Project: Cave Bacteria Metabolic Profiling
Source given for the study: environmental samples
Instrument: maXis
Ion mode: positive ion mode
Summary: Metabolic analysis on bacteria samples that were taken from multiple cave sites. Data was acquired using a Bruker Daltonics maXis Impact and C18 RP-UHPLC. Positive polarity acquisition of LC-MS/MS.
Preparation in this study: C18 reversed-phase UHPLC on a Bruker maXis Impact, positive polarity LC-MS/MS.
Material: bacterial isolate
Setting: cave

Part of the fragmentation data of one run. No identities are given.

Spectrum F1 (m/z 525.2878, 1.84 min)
129.0882:9 134.0724:7 140.0694:8 158.9667:8 184.8898:16 252.8780:13 472.2093:9 522.6057:7 523.3603:8 525.2872:100

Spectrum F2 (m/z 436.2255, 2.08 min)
110.0731:21 120.0803:37 129.1018:34 136.0767:36 203.1018:22 211.1075:40 266.1156:19 308.1573:100 391.1944:67 392.1982:24

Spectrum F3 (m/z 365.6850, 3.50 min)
120.0811:21 122.0605:9 129.1034:16 130.0870:22 147.1135:38 167.0830:100 168.0869:10 217.1353:41 226.1563:15 244.1670:83

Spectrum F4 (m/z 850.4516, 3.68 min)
201.1398:40 229.1353:24 230.1153:38 257.1304:80 349.2252:20 360.1936:50 411.2057:30 593.3486:27 621.3425:53 850.4514:100

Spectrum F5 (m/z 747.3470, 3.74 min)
129.1041:7 147.1147:13 226.1585:13 229.1580:14 232.0669:7 244.1692:100 245.1717:13 357.1157:35 358.1190:7 747.3477:95

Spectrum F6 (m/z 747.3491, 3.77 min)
147.1150:11 226.1586:12 229.1580:7 244.1698:100 245.1721:12 329.1207:6 357.1162:32 358.1194:6 360.1947:8 747.3489:88

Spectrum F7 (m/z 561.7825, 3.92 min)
136.0755:100 217.1328:57 230.1123:17 235.1432:46 245.1276:19 263.1383:36 264.1422:18 360.1915:16 361.1937:21 527.2946:12

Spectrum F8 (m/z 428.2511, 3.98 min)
169.1338:41 171.1123:43 197.1283:66 199.1078:69 263.1382:70 280.1650:25 296.1956:37 298.1759:100 360.1898:19 397.2435:71

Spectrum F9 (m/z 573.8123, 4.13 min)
110.0707:20 171.1497:81 187.1080:25 199.1450:22 217.1331:34 229.1541:39 426.2164:62 474.7441:100 475.2432:52 475.7468:22

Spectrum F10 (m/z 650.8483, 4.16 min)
173.1283:24 183.1493:42 201.1239:37 211.1438:21 217.1338:23 229.1541:30 230.1128:100 244.1282:32 337.2229:24 365.2154:23

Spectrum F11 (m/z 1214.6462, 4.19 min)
337.2233:23 365.2167:48 594.3203:16 595.3079:100 596.3087:39 609.3380:12 839.4291:27 840.4391:16 984.5519:15 1214.6443:55

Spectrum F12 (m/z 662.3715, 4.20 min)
120.0813:11 244.1293:16 245.1136:100 246.1149:17 298.1765:19 342.1808:18 397.2445:24 455.2646:13 496.3115:23 583.3225:19

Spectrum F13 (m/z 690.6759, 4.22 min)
120.0811:44 226.1185:38 269.1062:44 278.1498:45 296.1587:37 323.1719:35 331.1620:70 380.1685:39 428.2136:100 429.2172:34

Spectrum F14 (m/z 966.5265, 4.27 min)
169.1323:4 263.1382:12 360.1910:100 361.1933:19 381.2111:5 409.2067:13 480.2805:3 508.2749:19 509.2782:5 607.3449:7

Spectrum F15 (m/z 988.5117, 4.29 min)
337.2204:3 360.1898:7 365.2179:5 480.2804:4 482.2976:9 483.2980:3 726.4205:2 841.4430:3 986.5253:4 988.5125:100

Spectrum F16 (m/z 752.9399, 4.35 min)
183.1496:5 229.1547:5 233.1283:6 263.1384:52 264.1415:11 308.1949:5 360.1908:100 361.1934:21 638.3464:6 751.4330:5

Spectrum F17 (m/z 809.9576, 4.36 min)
197.1270:4 200.1377:7 228.1317:4 263.1371:41 264.1398:7 308.1944:4 360.1891:100 361.1918:21 409.2403:4 638.3450:7

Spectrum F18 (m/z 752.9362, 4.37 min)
183.1481:6 195.1110:6 197.1274:8 211.1421:5 229.1526:6 263.1371:50 264.1402:9 308.1944:7 360.1880:100 361.1903:28

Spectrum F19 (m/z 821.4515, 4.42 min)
183.1488:17 200.1398:30 229.1538:12 263.1390:46 337.2245:14 360.1914:100 361.1935:21 707.3918:42 707.8931:58 708.3915:26

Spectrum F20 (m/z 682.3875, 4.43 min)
197.1291:23 226.1191:21 229.1535:29 230.1137:34 263.1400:67 296.1966:28 340.1608:39 360.1909:100 361.1952:33 453.2450:21

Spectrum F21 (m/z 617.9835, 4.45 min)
120.0792:45 155.0911:25 195.1117:27 217.1316:26 229.1537:28 244.1293:100 245.1304:35 341.1790:80 342.1846:32 540.0038:50

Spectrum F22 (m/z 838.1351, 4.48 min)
245.1134:100 246.1162:15 340.1607:16 342.1794:19 453.2467:16 455.2672:13 583.3214:36 584.3292:10 653.3616:18 827.4280:11

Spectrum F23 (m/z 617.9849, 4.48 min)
183.1475:39 244.1301:91 261.1335:51 266.1246:32 289.1296:37 341.1826:100 342.1806:30 357.1078:34 363.1774:30 540.0062:78

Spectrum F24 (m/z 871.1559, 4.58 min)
199.1076:23 227.1021:40 340.1606:23 344.1811:100 345.1840:18 453.2431:21 583.3221:40 584.3228:16 638.3473:18 653.3599:24

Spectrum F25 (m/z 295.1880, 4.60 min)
91.0549:11 110.0720:24 145.1085:10 146.0379:12 147.0575:12 159.0054:14 164.0417:14 266.1524:14 293.1435:15 295.1869:100

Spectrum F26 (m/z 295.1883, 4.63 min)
83.0587:15 91.0562:20 110.0705:25 129.1012:21 136.0777:14 151.1225:20 189.0238:15 203.1297:28 249.1164:15 295.1878:100

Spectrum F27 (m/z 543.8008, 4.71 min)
116.0709:90 120.0812:46 136.0775:51 155.0793:63 183.1487:81 213.0872:35 217.1347:56 229.1545:100 255.1142:59 261.1282:37

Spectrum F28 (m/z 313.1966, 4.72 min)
103.0557:20 129.0983:18 167.0605:47 178.0623:28 185.0718:100 188.0465:28 195.0579:23 206.0516:19 273.1347:51 313.1955:74

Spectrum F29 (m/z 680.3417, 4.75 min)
183.1481:22 211.1432:33 260.0658:10 326.2061:11 327.1445:100 328.1472:16 355.1379:25 356.1443:13 360.1843:12 363.1765:14

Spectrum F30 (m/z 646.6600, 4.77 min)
110.0712:41 120.0800:68 155.0910:48 195.1132:43 226.1207:50 278.1527:48 296.1577:50 363.1762:64 428.2119:100 429.2145:62

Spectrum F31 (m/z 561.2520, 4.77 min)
129.1020:58 130.0634:35 188.1434:30 311.2167:43 441.2100:93 455.6976:37 499.2208:37 525.2574:95 525.7524:52 561.2533:100

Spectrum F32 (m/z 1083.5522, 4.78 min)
230.1123:12 312.1637:13 337.2221:14 365.2165:16 475.2202:15 593.3044:12 719.3331:17 839.4232:16 1055.5533:13 1083.5479:100

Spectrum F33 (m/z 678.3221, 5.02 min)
116.0679:11 183.1491:56 211.1449:48 258.0500:14 325.1295:100 325.1693:14 326.1306:26 326.2056:19 353.1231:47 354.1215:13

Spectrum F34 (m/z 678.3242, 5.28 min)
183.1495:75 211.1431:77 229.1521:18 240.0404:17 258.0515:16 325.1285:100 326.1320:23 326.2061:29 353.1237:65 450.1764:21

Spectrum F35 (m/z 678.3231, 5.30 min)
183.1494:75 211.1440:58 212.1474:16 229.1547:15 258.0506:31 325.1292:100 326.1325:22 326.2058:21 353.1250:70 450.1776:19

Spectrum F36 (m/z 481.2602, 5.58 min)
167.1506:8 172.0968:11 186.1257:10 263.1507:10 283.1589:7 287.1365:9 316.1664:8 352.8837:7 414.7614:7 481.2582:100

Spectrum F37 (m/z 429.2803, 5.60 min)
110.0699:7 133.0653:13 172.1005:6 272.0808:6 387.2329:15 388.2403:6 409.1978:8 427.2541:7 427.3402:8 429.2807:100

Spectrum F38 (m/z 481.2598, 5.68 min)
93.0709:12 102.0552:9 172.0982:13 196.0781:9 197.1288:12 211.1483:13 253.1178:10 254.0939:9 370.4347:9 481.2639:100

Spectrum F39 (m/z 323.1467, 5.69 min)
113.0607:11 153.0738:12 155.9349:13 159.1234:12 201.0147:13 229.9967:11 251.1239:67 305.1581:11 308.0324:14 323.1455:100

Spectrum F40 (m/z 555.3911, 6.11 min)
172.0966:24 244.1277:18 279.1662:19 297.1732:65 298.1762:22 315.1827:100 316.1895:20 326.2068:27 333.1970:33 555.3885:41

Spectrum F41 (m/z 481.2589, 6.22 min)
110.0638:7 120.0809:7 129.1018:7 130.0842:9 172.0958:10 232.8970:8 254.0981:8 295.1666:13 313.1678:9 481.2606:100

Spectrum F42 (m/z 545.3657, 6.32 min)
144.0790:5 218.9870:5 254.0984:6 268.1145:5 301.1791:5 317.1488:5 323.1592:5 353.1643:7 435.1263:7 545.3654:100

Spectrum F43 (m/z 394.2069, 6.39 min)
84.0863:47 118.9631:93 120.9790:62 317.1430:61 335.1480:69 353.1608:100 354.1663:59 379.3125:58 392.2743:74 394.2106:59

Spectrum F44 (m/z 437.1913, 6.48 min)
116.0708:12 129.1110:9 133.0664:9 168.1083:9 172.0933:17 185.1077:10 196.0614:9 291.1865:11 375.1710:9 437.1924:100

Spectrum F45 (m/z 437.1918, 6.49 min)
97.0771:9 107.0865:11 136.0756:12 164.9506:10 212.0824:9 226.0680:9 268.2682:11 270.1360:9 303.1246:11 437.1912:100

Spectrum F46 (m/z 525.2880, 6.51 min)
101.0687:6 110.0611:7 164.9353:6 246.1114:7 249.1111:6 327.0894:6 421.9054:6 433.0098:8 482.0765:6 525.2877:100

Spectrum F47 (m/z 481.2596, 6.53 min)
130.0831:7 173.0985:9 197.0256:7 249.0922:7 254.1025:10 295.2282:7 331.2114:7 347.1868:9 386.2554:7 481.2593:100

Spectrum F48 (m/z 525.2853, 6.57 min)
97.0319:9 120.0818:9 130.0840:13 139.0598:9 140.0108:8 172.0929:20 329.1930:18 381.7370:9 386.2359:8 525.2856:100

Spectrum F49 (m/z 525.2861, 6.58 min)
112.0838:9 138.0584:11 170.1091:10 203.0560:9 301.1650:10 324.1517:9 325.1976:9 368.4290:9 404.1476:9 525.2866:100

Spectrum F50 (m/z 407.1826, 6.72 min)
127.1197:19 149.0935:12 163.1174:13 209.1225:12 250.1451:14 254.1370:11 278.1405:13 296.1486:45 391.1872:14 407.1825:100

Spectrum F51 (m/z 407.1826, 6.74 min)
86.0966:9 213.1587:19 215.0629:12 250.1395:10 267.1105:11 281.1128:11 296.1471:30 341.2350:22 359.2401:10 407.1832:100

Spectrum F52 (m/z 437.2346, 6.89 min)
90.9754:8 116.0688:6 164.9283:11 172.0931:8 191.0863:6 196.0588:6 216.0291:7 380.3205:8 435.3417:7 437.2355:100

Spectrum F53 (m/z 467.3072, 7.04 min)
123.0958:14 158.0923:15 172.0992:29 200.9544:12 214.0965:16 228.1320:12 341.2645:13 464.8118:12 465.2520:11 467.3102:100

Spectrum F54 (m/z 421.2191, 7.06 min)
145.0201:4 153.0001:4 155.1096:4 157.0192:4 172.0926:4 184.9915:4 331.2155:4 349.1994:10 363.1644:6 421.2188:100

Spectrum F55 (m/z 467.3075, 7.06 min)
87.0504:12 101.0616:14 135.0041:11 140.0791:13 172.0968:16 210.0609:12 240.0883:14 245.1924:13 465.1969:15 467.3065:100

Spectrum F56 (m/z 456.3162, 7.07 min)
117.0955:100 159.1185:58 205.0858:92 233.1902:88 273.1709:55 333.0663:57 347.1388:65 352.9778:54 387.2312:65 448.2868:54

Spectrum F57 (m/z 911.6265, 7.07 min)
100.0809:6 267.1072:7 284.9619:6 299.1126:6 314.2119:6 318.1388:7 369.8192:6 523.2430:7 822.1525:6 911.6260:100

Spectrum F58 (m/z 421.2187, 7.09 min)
170.9189:11 172.0904:12 212.9431:13 215.1154:12 281.1494:10 295.1926:24 323.1326:11 341.2384:13 363.1655:12 421.2198:100

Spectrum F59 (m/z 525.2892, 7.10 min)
130.0909:10 223.1434:9 251.1387:9 269.1483:9 270.2090:11 311.9960:7 335.2291:9 353.2104:9 382.6504:7 525.2902:100

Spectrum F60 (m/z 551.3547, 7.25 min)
186.0854:4 210.1589:5 239.8157:4 277.2162:6 299.2544:5 301.1412:4 319.2260:5 335.2248:4 527.9142:4 551.3535:100

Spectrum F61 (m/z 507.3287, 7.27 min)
96.0536:4 142.9712:4 171.1010:4 254.0997:4 308.0795:4 327.2315:5 343.2384:3 385.1665:3 421.2185:4 507.3291:100

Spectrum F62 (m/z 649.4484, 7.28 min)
91.0532:11 137.0652:10 172.0904:12 235.1016:11 299.0818:10 419.1843:17 421.2088:10 503.8247:11 588.6055:12 649.4487:100

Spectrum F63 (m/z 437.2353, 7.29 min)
127.1512:8 130.0853:8 164.9264:12 184.9483:8 225.0557:7 232.1757:8 293.9747:9 301.1479:9 349.1306:8 437.2348:100

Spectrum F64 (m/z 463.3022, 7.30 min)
127.0371:5 172.0981:6 186.0871:7 317.1114:5 338.2256:4 376.2073:4 377.1914:6 383.1832:4 421.3463:5 463.3017:100

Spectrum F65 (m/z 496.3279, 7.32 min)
97.0691:5 115.0088:5 172.0973:7 186.1123:6 301.1420:8 317.0439:5 331.2105:11 437.2251:6 494.3191:5 496.3271:100

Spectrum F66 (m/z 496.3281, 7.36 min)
83.0867:9 84.0498:9 158.0820:18 172.0979:14 195.0813:9 301.0061:9 437.2297:10 438.2319:10 494.2920:13 496.3302:100

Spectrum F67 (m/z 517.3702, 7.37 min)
156.1063:8 172.0999:16 217.0112:8 232.9059:10 345.0898:8 357.2290:8 374.2087:9 395.3482:10 413.2856:9 517.3685:100

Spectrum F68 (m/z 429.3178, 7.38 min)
131.0857:5 146.9317:3 158.9605:3 226.0407:3 255.1617:3 284.1603:3 311.2938:8 312.2965:7 337.1856:3 429.3168:100

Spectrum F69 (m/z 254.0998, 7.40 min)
87.0446:29 131.0866:20 143.0841:21 172.0961:26 173.1312:20 184.0349:16 185.1323:18 213.0366:100 214.0391:27 239.0513:9

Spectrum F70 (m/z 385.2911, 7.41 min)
109.1027:12 128.9890:11 132.0410:10 140.9933:11 226.9950:11 239.2463:11 313.2153:10 349.1822:10 383.2102:11 385.2926:100

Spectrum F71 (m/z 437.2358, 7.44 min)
187.0601:6 188.9216:8 189.0391:6 195.0802:9 239.1143:7 307.1129:6 337.1920:9 355.1938:7 397.1569:7 437.2349:100

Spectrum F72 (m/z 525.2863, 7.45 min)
87.0429:9 105.9820:6 172.0956:9 208.1293:9 249.1127:12 254.0961:8 301.1445:16 319.2282:7 333.2441:6 525.2875:100

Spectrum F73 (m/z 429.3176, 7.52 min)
172.0996:8 204.0346:5 213.1201:6 243.0636:5 311.2934:13 312.2928:7 371.1943:6 373.1909:8 425.9330:5 429.3180:100

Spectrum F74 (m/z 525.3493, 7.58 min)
74.8973:3 158.0787:3 172.0974:5 177.1420:3 255.0648:3 297.2376:6 311.2592:3 329.2827:3 331.2088:4 525.3492:100

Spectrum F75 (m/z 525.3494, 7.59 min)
172.0959:4 218.1230:3 240.0823:3 242.2135:4 254.0994:4 331.2130:4 372.2430:4 389.2455:5 505.3310:3 525.3496:100

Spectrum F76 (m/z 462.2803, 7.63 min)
172.0931:16 181.1213:33 208.1333:27 209.1386:22 226.1435:55 290.1337:18 350.1587:47 351.1580:14 402.2588:24 462.2810:100

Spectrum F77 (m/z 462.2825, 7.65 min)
163.1102:13 178.1219:15 181.1217:48 208.1326:39 217.1291:13 226.1416:38 272.1472:14 402.2609:18 403.2662:14 462.2806:100

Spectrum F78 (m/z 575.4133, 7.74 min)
137.9232:8 188.1058:8 217.0804:7 232.9064:7 279.9046:7 284.1173:7 301.1347:7 462.1244:7 516.3345:8 575.4122:100

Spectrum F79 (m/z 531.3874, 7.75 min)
80.9519:5 87.0449:4 173.0987:4 190.1644:4 194.0779:4 213.0392:4 264.1595:7 268.1190:5 284.2381:4 531.3862:100

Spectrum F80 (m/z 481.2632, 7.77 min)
87.0431:5 93.0692:6 133.0878:6 161.0983:6 172.0961:13 186.1210:6 212.0973:5 236.1192:9 252.9508:6 481.2618:100

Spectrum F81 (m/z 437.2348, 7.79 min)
138.0890:7 173.0150:7 182.8916:7 190.9326:7 199.0176:6 210.0497:7 254.8797:7 378.9350:7 417.1061:7 437.2343:100

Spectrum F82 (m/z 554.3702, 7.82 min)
157.1065:3 172.0957:3 175.1377:3 308.1483:4 313.1982:6 389.2545:3 390.2525:3 447.2919:3 549.4356:3 554.3715:100

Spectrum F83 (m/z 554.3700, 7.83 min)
133.1013:2 169.0195:2 172.0954:3 186.1217:3 255.1610:2 266.1402:2 331.2109:4 389.2545:3 449.3683:2 554.3705:100

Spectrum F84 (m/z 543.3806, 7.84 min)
117.0896:65 313.1952:28 331.2083:65 371.2386:33 387.2308:26 389.2477:100 390.2482:43 445.2749:24 447.2925:92 505.3344:62

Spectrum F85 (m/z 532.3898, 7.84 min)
87.0430:36 99.0798:43 99.0950:27 115.0739:33 135.0805:24 172.0934:48 254.1045:28 286.1378:27 322.1653:25 532.3890:100

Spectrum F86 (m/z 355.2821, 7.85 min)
107.0859:12 109.1010:13 128.9846:13 175.1550:13 184.8896:21 272.1011:12 309.2252:13 310.3412:12 353.2582:13 355.2807:100

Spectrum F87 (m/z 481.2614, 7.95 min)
64.9118:6 168.9935:7 172.1008:9 216.9297:14 226.8754:6 399.1768:6 445.7975:10 448.9086:7 462.4314:6 481.2612:100

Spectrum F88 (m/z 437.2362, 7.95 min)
147.1174:7 155.1071:7 172.1018:9 184.8914:14 186.8209:8 294.1143:7 323.1004:9 376.3770:7 435.3192:7 437.2353:100

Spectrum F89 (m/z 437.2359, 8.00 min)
86.0610:10 87.0430:10 121.0642:10 133.1583:10 148.0642:11 184.8884:14 262.8493:12 340.2444:10 435.2924:11 437.2352:100

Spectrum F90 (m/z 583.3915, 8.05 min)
117.0915:5 172.1219:3 251.1392:3 408.7487:3 447.1799:4 501.3875:4 504.4633:3 525.2988:4 567.3267:4 583.3922:100

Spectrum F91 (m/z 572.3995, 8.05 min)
117.0918:20 175.1347:18 313.1933:18 331.2083:38 389.2537:40 447.2934:100 505.3297:37 563.3716:32 569.3122:49 570.3210:42

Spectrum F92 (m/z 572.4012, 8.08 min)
117.0929:63 255.1562:31 331.2109:30 389.2531:97 447.2924:100 448.2945:33 505.3330:49 563.3805:26 569.3103:57 570.3190:27

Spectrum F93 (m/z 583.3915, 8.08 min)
91.1158:2 133.0862:3 177.1134:4 253.8744:2 292.8919:2 331.2066:2 447.2953:3 505.3260:2 526.4811:2 583.3928:100

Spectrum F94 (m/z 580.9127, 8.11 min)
184.8877:44 211.0956:68 301.1374:37 313.2023:45 371.2430:35 389.2529:100 429.2874:35 447.2929:55 563.3729:66 579.3525:46

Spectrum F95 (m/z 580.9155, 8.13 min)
117.0904:90 150.0958:50 184.8871:61 211.0964:92 234.9588:48 301.1440:74 336.1765:57 389.2508:66 525.3059:100 579.3521:66

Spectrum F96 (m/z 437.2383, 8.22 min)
107.0840:8 172.0955:7 184.8890:14 220.0417:8 261.0800:8 337.1498:8 352.9561:7 391.2047:7 435.2169:11 437.2372:100

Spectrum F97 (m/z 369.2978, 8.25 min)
129.0706:10 133.0965:10 149.1330:11 155.1644:10 172.9785:10 184.8951:9 256.2750:11 301.1761:12 309.2361:11 369.2957:100

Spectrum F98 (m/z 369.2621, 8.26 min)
107.0862:11 150.1349:11 153.0719:11 155.0877:11 167.0820:12 174.1177:15 183.1393:11 203.0934:11 259.1118:11 369.2610:100

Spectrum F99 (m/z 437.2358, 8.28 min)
147.0190:8 184.8893:12 185.8880:8 198.0739:8 268.1811:8 277.7939:8 293.0594:9 345.2572:8 350.1765:8 437.2374:100

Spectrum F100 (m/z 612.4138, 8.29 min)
146.0301:3 183.0882:4 255.1023:3 285.8192:3 340.2194:4 343.2232:5 389.2460:6 447.2985:4 563.3787:3 612.4153:100

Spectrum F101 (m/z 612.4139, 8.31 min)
117.0915:3 175.1360:3 254.0981:3 389.2590:2 445.2811:3 447.2943:3 448.2859:2 506.3365:3 609.3674:2 612.4142:100

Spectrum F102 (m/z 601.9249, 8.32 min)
117.0912:34 163.1132:67 267.1255:100 313.2003:35 323.1850:79 331.2122:34 389.2531:54 447.2952:72 448.2975:39 505.3356:66

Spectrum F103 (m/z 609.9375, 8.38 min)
117.0921:36 175.1333:40 313.1949:43 325.2414:33 331.2031:49 389.2525:55 447.2921:100 505.3292:53 548.3615:42 549.3571:35

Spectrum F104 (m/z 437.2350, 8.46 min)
111.1245:6 165.8613:7 184.8906:12 197.0876:6 229.0405:6 267.0496:6 287.2559:6 310.2067:7 431.4903:8 437.2356:100

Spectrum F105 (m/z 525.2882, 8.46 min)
107.0841:8 158.0801:13 174.1020:8 196.0648:7 240.0811:8 328.8256:8 329.2078:8 340.0067:8 523.6060:12 525.2917:100

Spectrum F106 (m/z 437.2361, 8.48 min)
128.0700:6 159.0989:6 184.8907:19 186.1130:6 238.1017:6 307.2261:6 314.8086:6 322.7513:7 364.9586:7 437.2357:100

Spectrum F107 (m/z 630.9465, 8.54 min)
117.0919:32 118.0973:18 331.2080:28 332.2115:23 389.2540:36 447.2929:100 503.3220:29 505.3324:64 563.3835:39 621.4060:32

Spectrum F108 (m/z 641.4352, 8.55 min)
117.0902:3 173.0988:3 206.8928:2 331.2087:2 389.2497:3 505.3355:2 506.3405:3 563.3769:2 564.3807:2 641.4355:100

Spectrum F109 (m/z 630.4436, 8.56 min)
117.0930:54 313.1969:52 389.2490:61 445.2676:39 447.2934:87 448.2915:41 505.3343:100 506.3379:44 563.3773:86 621.4160:79

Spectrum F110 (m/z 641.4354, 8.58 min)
313.2029:2 389.2519:2 445.2740:2 447.2952:4 447.3600:1 505.3318:3 563.3828:2 622.4237:2 627.3471:1 641.4362:100

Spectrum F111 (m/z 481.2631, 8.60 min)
185.0082:6 190.1226:10 225.1398:5 236.1267:16 236.1579:5 267.1242:5 282.2111:6 389.2706:5 393.7860:6 481.2633:100

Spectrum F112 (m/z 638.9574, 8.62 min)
184.8921:65 331.1974:58 389.2518:49 445.2659:48 447.2939:100 464.2712:53 505.3372:51 506.3502:61 569.3122:56 576.3831:57

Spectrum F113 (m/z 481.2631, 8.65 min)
87.0450:6 109.1032:6 121.1059:6 143.0951:6 172.0973:14 210.1335:7 301.1382:8 435.2675:8 461.4286:7 481.2643:100

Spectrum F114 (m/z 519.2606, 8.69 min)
202.1248:6 203.1273:3 248.1262:5 363.1727:3 364.1851:3 405.2430:3 516.3276:9 517.2279:3 517.3536:14 519.2604:100

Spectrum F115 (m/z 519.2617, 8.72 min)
172.0950:4 251.0444:4 266.1406:4 267.1393:4 307.1088:13 363.1732:11 457.3082:4 517.2239:7 517.3603:8 519.2615:100

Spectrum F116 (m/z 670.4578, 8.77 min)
184.8881:5 255.1445:4 311.2921:3 343.1945:4 361.2166:5 421.2580:4 448.3112:4 667.3992:5 667.4515:5 670.4571:100

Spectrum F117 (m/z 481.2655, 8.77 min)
49.9351:6 172.0979:17 175.1087:5 228.1212:5 243.0790:6 254.1005:8 312.9503:6 479.2519:9 479.3371:7 481.2641:100

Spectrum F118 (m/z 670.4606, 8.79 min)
172.1003:3 184.8886:2 331.2084:3 421.2614:3 447.3024:3 448.3002:3 505.3335:3 563.3779:3 607.4365:3 670.4609:100
